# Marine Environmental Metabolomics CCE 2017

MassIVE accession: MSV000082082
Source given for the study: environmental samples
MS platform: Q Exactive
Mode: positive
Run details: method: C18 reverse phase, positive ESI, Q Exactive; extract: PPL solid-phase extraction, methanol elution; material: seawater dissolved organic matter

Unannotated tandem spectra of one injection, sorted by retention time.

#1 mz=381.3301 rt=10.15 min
95.016 1
113.017 1
129.048 14
131.027 3
145.043 17
147.022 2
237.044 1
313.175 4
347.289 2
363.320 8
365.299 4
381.330 100

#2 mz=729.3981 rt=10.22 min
134.070 16
155.107 7
177.089 54
192.112 8
248.138 7
261.146 20
273.146 100
287.161 16
330.181 7
339.194 8
353.209 6
422.243 7
669.374 11
729.399 69

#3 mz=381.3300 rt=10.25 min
95.016 1
109.101 1
113.017 1
129.048 15
131.027 3
145.043 20
147.022 2
347.289 4
363.319 8
365.297 4
381.330 100

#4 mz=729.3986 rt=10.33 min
91.073 3
107.047 5
134.071 5
137.017 4
162.076 4
172.064 3
177.089 65
184.074 8
261.146 100
273.146 69
287.159 8
290.149 25
339.195 5
461.231 5

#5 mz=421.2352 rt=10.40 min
80.948 1
90.977 1
134.070 1
146.982 18
177.089 5
203.045 3
221.055 7
261.146 1
267.136 1
311.161 2
321.144 17
329.172 3
363.193 1
421.234 100

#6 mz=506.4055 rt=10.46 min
86.097 3
104.107 100
132.102 16
506.406 90

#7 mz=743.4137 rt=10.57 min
177.089 65
184.074 8
195.003 14
248.139 9
261.146 65
273.146 100
287.162 14
290.149 13
329.172 24
330.181 12
369.166 12
381.205 15
396.229 19
743.412 38

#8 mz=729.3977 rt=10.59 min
94.039 28
107.047 19
177.088 19
184.074 18
195.004 4
264.133 25
265.141 100
273.146 23
330.181 5
381.206 5
396.229 4
487.246 54
669.373 10
729.398 37

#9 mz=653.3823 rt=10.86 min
109.026 2
122.034 2
134.070 3
177.089 14
261.146 4
273.146 2
311.162 4
351.194 5
441.241 6
503.278 10
511.281 3
561.321 8
595.340 49
653.382 100

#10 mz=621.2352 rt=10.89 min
473.201 5
474.203 24
485.231 15
499.174 13
515.245 12
516.212 16
519.368 4
534.191 17
541.215 4
544.213 20
548.204 6
559.232 39
577.276 7
621.243 100

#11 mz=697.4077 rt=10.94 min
177.089 43
261.146 100
264.134 3
265.142 11
273.146 45
287.162 5
290.148 54
291.157 15
331.190 3
339.190 3
605.350 5
637.388 10
660.580 3
697.408 99

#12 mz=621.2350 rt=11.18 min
109.101 4
445.244 6
459.219 8
472.226 5
473.232 13
474.240 49
489.227 13
490.235 15
499.211 15
500.220 10
517.220 8
534.225 48
561.212 8
621.233 100

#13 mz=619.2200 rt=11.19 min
443.224 16
457.203 18
471.219 22
472.226 87
473.197 9
486.205 7
487.213 27
488.221 28
497.198 30
498.205 20
515.208 11
532.211 78
559.198 11
619.220 100

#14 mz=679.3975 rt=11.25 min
109.026 4
122.034 2
134.070 7
177.089 20
261.146 5
273.146 2
299.161 5
326.188 1
351.191 2
503.447 1
575.345 2
587.339 2
619.375 15
679.398 100

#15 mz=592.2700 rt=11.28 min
459.218 42
460.225 13
461.234 6
491.245 4
492.252 4
504.250 3
505.216 3
517.224 3
519.239 11
532.247 5
533.255 36
560.242 4
577.247 4
592.269 100

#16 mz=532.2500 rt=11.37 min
459.257 4
461.194 16
473.234 3
475.212 16
476.220 48
485.194 9
487.250 12
489.229 8
499.214 44
504.252 21
513.230 4
514.237 100
515.244 12
532.247 96

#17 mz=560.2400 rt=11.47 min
459.258 2
461.198 6
475.210 9
476.221 34
485.195 3
487.254 9
489.227 3
499.214 32
504.252 17
514.237 100
515.244 13
532.248 88
560.235 10

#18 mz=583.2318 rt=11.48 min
93.070 2
109.101 3
119.086 2
121.101 2
131.086 2
157.102 2
171.117 2
221.154 3
487.251 25
487.320 3
488.323 5
515.245 100
537.227 13

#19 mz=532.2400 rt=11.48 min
105.014 5
118.897 4
214.855 5
246.872 5
461.198 10
475.215 19
476.219 50
485.197 8
487.252 12
489.228 21
499.215 55
504.250 98
514.237 100
515.241 19

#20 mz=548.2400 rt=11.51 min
447.217 13
474.243 11
475.213 100
476.223 4
487.213 5
488.222 3
489.229 4
492.253 3
502.235 24
503.242 7
504.253 7
520.244 4
530.236 3
548.242 48

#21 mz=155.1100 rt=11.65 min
95.086 17
97.065 47
113.096 100
155.107 17

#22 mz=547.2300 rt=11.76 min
463.213 36
473.197 3
475.210 65
487.213 3
488.221 6
491.247 11
501.225 11
503.245 100
515.246 2
519.239 77

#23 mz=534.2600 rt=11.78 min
433.240 12
434.248 1
447.217 11
461.234 36
462.240 2
475.246 1
501.223 1
506.265 2
516.245 5
519.239 5
534.262 100

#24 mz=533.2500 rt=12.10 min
487.252 4
500.221 10
505.259 8
515.167 1
515.244 59
533.254 100

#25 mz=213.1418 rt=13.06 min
95.016 1
113.016 2
129.048 22
131.027 6
145.043 37
147.022 3
179.100 7
195.094 1
195.131 22
197.111 10
213.142 100

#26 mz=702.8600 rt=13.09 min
90.977 26
158.964 36
226.952 100
294.938 6
362.927 23
430.914 5

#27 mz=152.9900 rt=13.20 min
88.004 8
88.952 26
89.002 55
98.007 32
100.014 11
101.011 5
106.963 7
111.968 100
112.018 15
117.960 16
129.979 54
130.017 5
135.970 12
140.975 7
